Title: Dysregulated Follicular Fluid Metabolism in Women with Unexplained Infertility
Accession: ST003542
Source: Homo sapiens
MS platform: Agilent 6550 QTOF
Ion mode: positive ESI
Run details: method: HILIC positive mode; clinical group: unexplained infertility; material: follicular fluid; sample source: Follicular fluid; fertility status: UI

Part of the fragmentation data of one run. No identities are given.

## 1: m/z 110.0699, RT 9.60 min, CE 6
(109.0737 3);
(110.0702 100)

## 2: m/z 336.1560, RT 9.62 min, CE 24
(121.0296 6);
(135.0085 16);
(138.9472 6);
(159.0465 14);
(162.9850 6);
(182.9559 9);
(183.1084 7);
(194.9759 7);
(219.0135 12);
(229.0985 14);
(247.1093 6);
(261.0596 10);
(265.1187 84);
(336.1562 100)

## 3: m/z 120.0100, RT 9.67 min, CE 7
(102.0422 7);
(103.0195 11);
(104.0152 7);
(105.0012 3);
(120.0105 100)

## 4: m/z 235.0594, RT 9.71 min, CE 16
(103.0159 4);
(104.0685 11);
(121.0108 3);
(144.0443 2);
(159.0497 1);
(206.0410 1);
(217.0495 2);
(218.0438 2);
(218.0858 3);
(235.0582 100)

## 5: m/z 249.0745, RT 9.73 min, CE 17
(105.0335 7);
(132.0597 9);
(146.0805 6);
(159.0441 12);
(164.9468 7);
(185.1293 8);
(196.9634 29);
(200.9243 7);
(202.1596 6);
(204.0763 8);
(221.1091 6);
(223.9744 100);
(233.0816 12);
(249.0735 72)

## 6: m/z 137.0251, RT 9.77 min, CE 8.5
(108.9927 3);
(109.0541 1);
(110.0350 5);
(119.0126 25);
(120.0113 3);
(121.0376 3);
(137.0253 100)

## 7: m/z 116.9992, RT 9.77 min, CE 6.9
(116.9989 100);
(117.1008 5);
(117.2138 1)

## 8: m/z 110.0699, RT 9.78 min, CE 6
(110.0693 100);
(110.1065 1)

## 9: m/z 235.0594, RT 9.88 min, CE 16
(116.9990 2);
(131.0134 3);
(131.0679 6);
(138.9470 4);
(147.0420 3);
(177.0581 7);
(178.9738 5);
(186.1842 1);
(217.0529 1);
(218.0593 1);
(235.0593 100)

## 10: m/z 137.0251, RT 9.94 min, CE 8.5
(119.0157 5);
(119.0344 4);
(137.0249 100)

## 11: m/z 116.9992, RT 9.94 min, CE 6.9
(101.0073 1);
(114.9998 3);
(116.9989 100)

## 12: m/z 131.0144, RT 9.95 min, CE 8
(101.9972 11);
(103.0270 10);
(113.0039 89);
(114.0035 20);
(114.9998 14);
(115.0184 4);
(131.0152 100)

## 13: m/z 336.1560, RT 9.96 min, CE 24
(120.0788 7);
(127.0850 10);
(135.0099 11);
(143.0787 7);
(159.0470 10);
(182.9566 7);
(202.0871 9);
(219.0118 16);
(220.9909 6);
(229.0936 7);
(238.1096 12);
(265.1196 82);
(266.1069 16);
(336.1552 100)

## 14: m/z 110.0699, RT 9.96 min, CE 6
(110.0700 100);
(110.2763 2)

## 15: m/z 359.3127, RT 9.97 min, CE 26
(109.1008 20);
(140.1158 19);
(155.0800 27);
(182.9563 37);
(188.9829 21);
(205.9961 24);
(206.9926 43);
(219.9738 20);
(220.9717 100);
(242.9219 43);
(246.9874 38);
(263.0189 24);
(276.0005 22);
(276.9978 50)

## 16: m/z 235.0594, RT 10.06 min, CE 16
(111.0896 1);
(135.0136 3);
(135.0419 4);
(138.9509 4);
(174.0717 3);
(175.0769 1);
(217.0486 6);
(219.0115 1);
(235.0590 100)

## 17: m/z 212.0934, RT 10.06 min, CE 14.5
(108.9923 6);
(119.0600 9);
(121.0299 28);
(122.0324 12);
(123.0089 27);
(126.1020 8);
(142.0969 6);
(147.0461 11);
(159.0446 22);
(171.0172 7);
(176.0708 100);
(177.0733 9);
(182.1281 10);
(212.0922 25)

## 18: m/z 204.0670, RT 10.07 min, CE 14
(103.0195 79);
(104.0190 9);
(106.0825 7);
(107.0162 7);
(113.0035 9);
(131.0138 57);
(133.0299 14);
(141.0355 15);
(147.0463 12);
(156.9554 9);
(157.0735 7);
(159.0454 100);
(160.0469 16);
(204.0663 55)

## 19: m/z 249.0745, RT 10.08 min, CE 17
(133.0299 6);
(150.9833 7);
(175.0357 15);
(180.9736 5);
(182.0891 8);
(183.0736 5);
(191.0811 5);
(196.9644 9);
(201.1216 5);
(206.0419 8);
(223.9739 47);
(232.0734 8);
(232.1127 7);
(249.0741 100)

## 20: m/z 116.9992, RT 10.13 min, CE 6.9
(103.0513 2);
(116.9993 100)

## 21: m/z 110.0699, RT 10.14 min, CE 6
(109.0728 3);
(110.0698 100)

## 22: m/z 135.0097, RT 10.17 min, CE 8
(104.9986 15);
(107.0129 3);
(119.1213 1);
(135.0093 100)

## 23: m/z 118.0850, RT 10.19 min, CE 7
(115.0520 2);
(118.0853 100)

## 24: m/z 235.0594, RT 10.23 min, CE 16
(159.0476 8);
(178.9924 5);
(181.1422 3);
(186.0548 7);
(188.0876 2);
(193.0741 4);
(235.0591 100)

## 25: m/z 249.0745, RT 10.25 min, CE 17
(114.0531 5);
(123.0884 5);
(125.1097 6);
(133.0312 11);
(149.0234 5);
(151.1071 6);
(160.0450 6);
(160.1245 11);
(196.9638 22);
(203.1266 4);
(223.9741 100);
(231.0627 5);
(233.0899 9);
(249.0742 64)

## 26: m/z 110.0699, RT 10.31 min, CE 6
(109.0494 2);
(109.0736 6);
(110.0315 3);
(110.0700 100);
(110.0938 13)

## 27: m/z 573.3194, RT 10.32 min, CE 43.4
(113.1043 23);
(114.0900 23);
(115.0820 34);
(134.0603 24);
(141.0982 26);
(155.0801 24);
(159.0440 20);
(178.0671 22);
(184.0742 20);
(266.1072 30);
(271.1147 28);
(321.1451 38);
(440.9587 21);
(573.3190 100)

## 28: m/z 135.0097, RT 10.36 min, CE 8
(104.9978 4);
(107.0145 6);
(108.0136 2);
(108.9945 1);
(135.0094 100)

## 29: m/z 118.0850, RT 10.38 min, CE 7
(100.0716 2);
(101.0040 3);
(118.0848 100)

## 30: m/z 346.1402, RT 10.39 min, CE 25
(102.0884 4);
(115.0855 5);
(125.0703 4);
(135.0086 5);
(143.0804 100);
(144.0815 5);
(182.9543 5);
(202.0870 4);
(300.1323 5);
(309.1162 4);
(330.1424 10);
(346.1414 13)

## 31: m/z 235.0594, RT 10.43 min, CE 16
(105.0942 8);
(113.0066 3);
(119.0154 12);
(120.9495 8);
(135.0093 6);
(156.9462 4);
(186.1832 13);
(216.1118 11);
(217.0471 2);
(235.0591 100)

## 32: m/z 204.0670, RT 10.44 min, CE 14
(103.0196 72);
(104.0187 7);
(119.0151 6);
(130.0275 8);
(131.0139 74);
(141.0347 29);
(142.0394 12);
(159.0453 100);
(160.0452 19);
(162.0305 8);
(176.0736 13);
(177.1246 5);
(186.0551 6);
(204.0672 36)

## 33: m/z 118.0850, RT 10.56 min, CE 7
(101.0005 2);
(118.0849 100)

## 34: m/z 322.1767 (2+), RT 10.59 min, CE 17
(125.0929 14);
(127.0861 5);
(135.0106 6);
(320.1611 100);
(322.1761 48)

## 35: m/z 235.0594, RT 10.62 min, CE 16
(105.0549 2);
(112.0831 2);
(135.0055 3);
(162.0580 2);
(186.0515 1);
(235.0578 100)

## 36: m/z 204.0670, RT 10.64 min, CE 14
(103.0194 58);
(119.0141 5);
(126.0535 5);
(131.0139 54);
(133.0300 7);
(141.0354 13);
(147.0407 5);
(148.0397 5);
(158.0611 7);
(159.0448 100);
(160.0478 12);
(176.0727 5);
(185.1348 5);
(204.0670 27)

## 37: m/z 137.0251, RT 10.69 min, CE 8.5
(109.0109 7);
(110.0314 5);
(119.0165 19);
(120.0168 6);
(121.0394 7);
(125.0926 3);
(137.0249 100)

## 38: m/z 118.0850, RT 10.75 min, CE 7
(116.9997 18);
(117.9992 9);
(118.0849 100)

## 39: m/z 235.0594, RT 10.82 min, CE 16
(113.1045 9);
(118.9913 3);
(159.0474 7);
(160.1298 4);
(199.0329 5);
(205.0648 1);
(217.0471 7);
(218.0488 5);
(235.0587 100)

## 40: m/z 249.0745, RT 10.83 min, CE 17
(110.0681 14);
(121.0257 12);
(134.9408 7);
(138.9469 6);
(186.0543 12);
(196.9651 15);
(201.0574 10);
(201.1171 7);
(204.0807 8);
(207.0872 14);
(223.9735 100);
(231.0639 14);
(232.0702 9);
(249.0740 92)

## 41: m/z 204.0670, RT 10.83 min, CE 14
(102.0499 5);
(103.0205 48);
(104.9997 11);
(130.0287 9);
(131.0141 51);
(132.0162 8);
(133.0301 6);
(141.0347 18);
(147.0474 6);
(148.0408 11);
(158.0607 7);
(159.0453 100);
(160.0482 11);
(204.0662 43)

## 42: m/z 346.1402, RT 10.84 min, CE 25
(102.0885 7);
(111.0886 7);
(115.0841 6);
(118.0869 6);
(138.1019 7);
(143.0794 100);
(144.0841 10);
(151.1074 21);
(152.1156 6);
(171.1284 7);
(182.1258 7);
(214.1528 6);
(281.1483 6);
(346.1389 10)

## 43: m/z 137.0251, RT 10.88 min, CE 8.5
(106.9942 3);
(109.0218 6);
(109.0476 2);
(109.0730 5);
(110.0277 3);
(119.0156 23);
(120.0359 9);
(121.0383 20);
(137.0248 100)

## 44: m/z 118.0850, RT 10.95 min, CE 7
(101.0984 2);
(103.0526 2);
(118.0851 100)

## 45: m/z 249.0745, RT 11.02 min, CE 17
(111.0531 9);
(113.0733 7);
(131.0171 5);
(132.9724 11);
(161.0609 6);
(189.0061 9);
(196.9649 8);
(212.1089 6);
(223.9740 35);
(224.9683 5);
(230.0903 5);
(233.0305 6);
(233.0950 5);
(249.0748 100)

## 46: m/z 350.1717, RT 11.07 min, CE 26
(100.0399 9);
(115.0832 7);
(135.0098 14);
(141.1001 13);
(155.1020 9);
(202.0858 13);
(215.0010 15);
(229.0956 8);
(265.1176 50);
(266.1024 13);
(266.1199 13);
(279.1325 60);
(316.1656 12);
(350.1717 100)

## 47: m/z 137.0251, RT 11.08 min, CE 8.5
(109.0618 4);
(110.0317 17);
(119.0117 6);
(119.0316 14);
(120.0435 5);
(121.0388 22);
(137.0247 100)

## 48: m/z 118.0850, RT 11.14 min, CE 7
(103.0548 3);
(118.0848 100)

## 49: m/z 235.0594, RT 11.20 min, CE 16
(104.0151 1);
(138.9510 8);
(217.0471 5);
(217.0779 3);
(235.0580 100)

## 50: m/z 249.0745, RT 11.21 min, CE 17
(106.0823 7);
(107.0133 11);
(113.0683 4);
(113.1029 3);
(129.0988 4);
(136.9711 6);
(138.0574 4);
(146.0344 5);
(164.0437 4);
(207.0670 3);
(223.9736 27);
(232.0702 6);
(241.0741 8);
(249.0746 100)

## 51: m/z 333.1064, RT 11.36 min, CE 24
(102.0718 11);
(111.0534 13);
(153.0971 11);
(153.1209 12);
(162.9854 12);
(166.9440 12);
(190.9819 23);
(194.9745 18);
(201.0535 15);
(219.0121 20);
(238.1089 11);
(265.1188 14);
(269.0909 16);
(333.1081 100)

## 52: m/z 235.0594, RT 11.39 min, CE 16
(113.0585 7);
(145.0387 1);
(151.9044 2);
(186.1852 2);
(217.0520 7);
(235.0592 100)

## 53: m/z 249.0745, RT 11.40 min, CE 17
(111.0530 16);
(121.0989 12);
(158.9743 23);
(159.0430 13);
(161.0389 6);
(165.0857 12);
(175.0361 8);
(179.0486 6);
(185.1152 8);
(196.9606 30);
(206.0660 13);
(223.9733 100);
(231.0951 12);
(249.0739 79)

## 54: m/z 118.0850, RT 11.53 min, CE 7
(101.0022 4);
(118.0846 100)

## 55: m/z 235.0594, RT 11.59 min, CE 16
(100.0263 5);
(136.9300 3);
(144.1049 1);
(159.0502 6);
(177.1204 8);
(182.9521 6);
(217.0509 10);
(235.0589 100)

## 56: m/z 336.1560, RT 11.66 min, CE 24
(100.0734 6);
(109.0764 10);
(127.0844 4);
(135.0066 4);
(141.1016 6);
(197.1238 6);
(201.0032 4);
(202.0861 5);
(229.0981 5);
(261.0588 4);
(265.1193 57);
(266.1214 7);
(318.1474 4);
(336.1548 100)

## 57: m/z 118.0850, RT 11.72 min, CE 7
(100.0187 4);
(102.0543 5);
(118.0845 100)

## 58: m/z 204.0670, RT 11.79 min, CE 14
(101.0040 6);
(103.0196 58);
(116.9970 8);
(126.0533 4);
(130.0298 11);
(131.0146 56);
(141.0327 13);
(147.0468 5);
(148.0411 6);
(149.0235 7);
(158.0612 7);
(159.0454 100);
(176.0739 12);
(204.0670 31)

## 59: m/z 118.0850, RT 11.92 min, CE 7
(116.9989 14);
(118.0022 4);
(118.0299 7);
(118.0845 100)

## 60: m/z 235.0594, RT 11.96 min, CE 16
(102.0905 6);
(135.0096 7);
(138.9470 8);
(190.0614 4);
(219.0424 4);
(235.0586 100)

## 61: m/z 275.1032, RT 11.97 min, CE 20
(117.0000 29);
(131.0141 35);
(141.0336 41);
(148.0420 25);
(153.1002 16);
(159.0460 92);
(204.0691 68);
(205.0721 16);
(229.0962 100);
(230.0797 25);
(230.0998 19);
(233.0428 20);
(257.0915 80);
(275.1008 82)

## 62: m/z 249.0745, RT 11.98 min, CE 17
(104.1061 6);
(114.1274 6);
(125.0708 9);
(125.0981 6);
(130.0979 8);
(132.9697 7);
(146.0596 12);
(149.0251 11);
(149.0549 6);
(170.1220 13);
(175.0396 8);
(196.9637 7);
(223.9730 25);
(249.0736 100)

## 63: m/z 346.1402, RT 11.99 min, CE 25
(100.0722 7);
(103.0124 4);
(107.0595 4);
(112.0996 5);
(127.0848 9);
(136.0599 10);
(138.0547 4);
(142.1110 5);
(143.0797 100);
(151.1084 9);
(225.1543 5);
(230.0816 7);
(298.3064 5);
(300.1336 6)

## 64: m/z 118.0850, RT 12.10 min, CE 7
(102.0539 1);
(118.0846 100)

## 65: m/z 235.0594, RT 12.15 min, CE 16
(102.0905 6);
(103.0195 2);
(190.0961 5);
(235.0595 100)

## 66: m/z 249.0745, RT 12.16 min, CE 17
(100.1129 21);
(101.0775 11);
(111.0554 20);
(119.1073 14);
(133.0300 13);
(158.9772 22);
(161.0950 16);
(175.0402 11);
(180.1094 18);
(196.9649 12);
(202.1192 17);
(206.9362 19);
(223.9736 31);
(249.0738 100)

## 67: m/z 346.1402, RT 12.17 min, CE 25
(109.0998 8);
(126.1022 13);
(127.0848 12);
(131.0134 7);
(136.0592 13);
(137.1044 8);
(143.0794 100);
(147.0891 7);
(151.1075 13);
(205.1688 8);
(231.1212 7);
(258.1007 7);
(330.1452 11);
(346.1383 21)

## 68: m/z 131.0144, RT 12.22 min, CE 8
(101.0024 10);
(111.0897 5);
(112.0227 5);
(113.0040 61);
(114.0017 7);
(114.0903 3);
(116.0580 3);
(131.0147 100)

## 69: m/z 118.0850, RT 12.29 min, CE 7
(101.0032 2);
(118.0850 100)

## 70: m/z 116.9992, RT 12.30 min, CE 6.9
(116.9991 100);
(117.0480 1);
(117.0706 4);
(117.0970 3)

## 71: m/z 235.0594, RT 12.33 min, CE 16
(121.0990 8);
(131.9916 3);
(172.0765 2);
(216.1590 2);
(217.0485 4);
(235.0598 100)

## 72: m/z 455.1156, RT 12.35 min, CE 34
(115.0857 19);
(126.0970 22);
(169.0975 28);
(182.1233 26);
(202.0859 22);
(217.0514 30);
(235.0606 100);
(239.1104 23);
(257.1559 23);
(266.1048 25);
(280.2137 20);
(281.1483 37);
(437.1021 20);
(455.1120 26)

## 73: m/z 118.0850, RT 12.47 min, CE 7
(103.0515 3);
(118.0845 100)

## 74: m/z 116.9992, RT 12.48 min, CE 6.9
(100.0747 2);
(116.9990 100)

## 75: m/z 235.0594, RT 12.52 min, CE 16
(124.9890 3);
(139.8844 4);
(140.9659 6);
(149.0334 3);
(160.0986 3);
(172.0350 8);
(217.0482 10);
(235.0578 100)

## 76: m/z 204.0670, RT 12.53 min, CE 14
(101.0045 13);
(103.0198 65);
(104.0193 19);
(116.9996 15);
(119.0122 10);
(128.0682 9);
(131.0153 40);
(141.0338 17);
(148.0405 14);
(158.0587 7);
(159.0448 100);
(160.0490 14);
(176.0704 7);
(204.0665 47)

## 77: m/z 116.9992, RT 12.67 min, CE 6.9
(100.0218 1);
(104.0589 3);
(116.9992 100)

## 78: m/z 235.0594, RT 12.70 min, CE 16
(109.0988 9);
(120.9878 5);
(138.9510 4);
(159.0474 7);
(171.0824 1);
(194.0480 4);
(217.0472 13);
(219.0528 1);
(235.0587 100)

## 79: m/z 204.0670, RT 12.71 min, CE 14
(101.0020 7);
(102.0005 4);
(103.0195 71);
(104.9978 5);
(113.0054 5);
(131.0141 35);
(141.0349 16);
(147.0421 4);
(148.0415 10);
(158.0607 5);
(158.0816 5);
(159.0449 100);
(204.0661 35)

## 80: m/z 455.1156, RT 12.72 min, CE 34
(113.1072 29);
(115.0868 28);
(135.0092 33);
(156.0835 31);
(156.1206 23);
(210.1506 28);
(224.9334 22);
(235.0583 100);
(238.1066 40);
(244.0412 23);
(261.0538 49);
(266.1073 30);
(281.1516 39);
(455.1107 55)

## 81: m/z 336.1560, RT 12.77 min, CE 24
(100.0735 9);
(114.0564 7);
(135.0105 14);
(159.0466 9);
(164.9653 9);
(178.9791 8);
(202.0870 10);
(219.0119 12);
(229.0965 11);
(247.1109 13);
(265.1194 73);
(266.1222 8);
(318.1461 10);
(336.1566 100)

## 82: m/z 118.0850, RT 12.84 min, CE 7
(116.9991 20);
(117.0555 2);
(117.0706 2);
(118.0022 5);
(118.0850 100);
(118.1280 1)

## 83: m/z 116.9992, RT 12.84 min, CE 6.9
(100.0368 5);
(116.9990 100)

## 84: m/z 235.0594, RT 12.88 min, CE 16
(131.0134 5);
(159.0474 3);
(196.1007 5);
(217.0471 4);
(235.0583 100)

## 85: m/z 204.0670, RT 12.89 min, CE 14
(103.0194 79);
(104.0231 9);
(115.0186 7);
(116.9981 7);
(130.0294 6);
(131.0146 38);
(135.1379 7);
(141.0344 16);
(144.0840 7);
(147.0459 15);
(148.0405 8);
(159.0449 100);
(176.0704 8);
(204.0669 21)

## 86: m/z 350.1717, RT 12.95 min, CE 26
(100.0373 9);
(115.0872 8);
(135.0096 12);
(141.0996 11);
(202.0507 19);
(202.0885 11);
(212.1608 11);
(215.0027 8);
(265.1186 57);
(266.1058 17);
(279.1322 52);
(281.1525 9);
(316.1662 8);
(350.1716 100)

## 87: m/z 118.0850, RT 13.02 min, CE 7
(104.0619 3);
(118.0848 100)

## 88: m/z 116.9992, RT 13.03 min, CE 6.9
(100.0542 3);
(101.0425 1);
(116.9986 100)

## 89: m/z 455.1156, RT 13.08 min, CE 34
(115.0838 36);
(129.0997 21);
(141.0988 29);
(152.0374 22);
(183.1445 19);
(217.0471 22);
(235.0584 100);
(238.1097 23);
(239.1063 18);
(256.9422 17);
(266.1026 33);
(281.1482 28);
(419.0985 26);
(455.1161 41)

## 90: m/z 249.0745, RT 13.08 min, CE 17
(105.0155 4);
(131.0128 5);
(132.8854 7);
(147.0419 5);
(149.0225 9);
(158.1044 6);
(174.0517 8);
(175.0364 4);
(196.9600 6);
(223.9723 17);
(224.9688 4);
(231.0642 22);
(233.0474 5);
(249.0735 100)

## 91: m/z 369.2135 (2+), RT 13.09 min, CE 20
(113.1065 21);
(115.0847 34);
(155.0807 28);
(157.0951 39);
(238.1082 73);
(265.1190 29);
(266.1033 100);
(281.1516 28);
(314.1517 21);
(332.1581 36);
(350.1714 90);
(351.2024 27);
(367.1980 25);
(369.2145 35)
